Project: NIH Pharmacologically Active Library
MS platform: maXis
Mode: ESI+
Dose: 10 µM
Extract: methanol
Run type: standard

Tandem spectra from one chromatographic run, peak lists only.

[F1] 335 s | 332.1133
154.0140:100 156.0135:66 123.0407:63 232.0339:50 213.0831:42 179.1040:38 276.0494:35 212.0670:29 139.1743:27 232.0127:26 98.9928:24 104.0482:24 115.8506:24 169.0730:24

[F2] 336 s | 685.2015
354.0921:100 355.1109:44 291.0453:36 471.4246:30 109.9192:29 270.8052:28 503.7682:26 351.8312:25 265.9500:24 535.1248:23 331.1078:22 211.9850:22 287.1163:21 441.0647:21

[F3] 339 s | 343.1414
193.0685:100 283.2644:82 95.0911:69 207.0328:56 197.0633:55 99.0879:54 105.0557:51 123.1101:47 152.0916:47 286.0214:46 300.8760:45 125.9822:44 258.9884:44 133.0673:43

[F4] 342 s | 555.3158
289.1502:100 233.0891:55 251.1098:35 117.0903:26 177.0293:24 189.0876:23 203.9031:23 120.9639:22 128.1452:22 203.0570:22 258.8477:22 209.1317:21 360.8679:21 340.1844:20

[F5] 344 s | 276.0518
114.0099:100 95.0498:98 154.9747:75 167.0708:67 198.9294:62 123.0417:60 201.8618:59 87.9873:58 262.1468:56 98.9711:53 126.0091:53 156.0122:53 145.0875:52 149.1360:52

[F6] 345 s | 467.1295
163.0530:100 197.0462:91 135.1143:65 131.0850:58 257.0478:52 91.0493:50 251.9231:50 132.0877:47 211.0676:46 220.0414:46 190.0083:45 273.0078:45 192.9830:44 105.0701:42

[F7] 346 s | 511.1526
164.0608:100 135.1152:77 163.0554:61 333.0561:59 377.0425:56 379.0281:39 195.0316:38 58.0235:31 197.0370:29 149.0410:28 125.1525:28 120.0268:26 219.0769:26 483.9403:26

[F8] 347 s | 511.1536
163.0555:100 333.0544:69 135.1162:59 335.0532:47 135.0297:43 131.0946:40 350.3994:40 149.0533:38 129.0661:37 334.0595:37 252.8654:33 164.0586:31 231.0226:31 91.0474:30

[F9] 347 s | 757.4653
757.4708:100 329.1734:13 282.0632:12 189.1286:11 686.3612:10 132.9916:10 457.9528:9 116.8491:9 379.8811:9 525.2581:9 548.9249:9 449.7943:8 631.7693:8 537.4900:8

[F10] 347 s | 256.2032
256.2044:100 171.1010:53 156.0780:28 172.1103:28 184.1102:27 185.1131:18 170.0954:18 173.1100:14 158.0985:13 171.0407:12 152.0524:11 135.9390:11 157.0808:10 189.0825:10

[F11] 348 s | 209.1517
179.1044:100 194.1270:80 209.1537:43 104.0544:40 109.0995:39 109.0571:38 149.0947:38 174.9834:37 133.0100:36 151.0698:35 135.0817:34 118.9455:32 57.0723:31 137.0598:31

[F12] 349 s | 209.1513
179.1059:100 209.1484:46 194.1271:42 137.0597:32 135.0794:30 115.0509:23 136.9550:22 137.0995:22 107.0806:21 105.0721:20 117.0760:20 163.0752:20 91.0588:20 137.1288:19
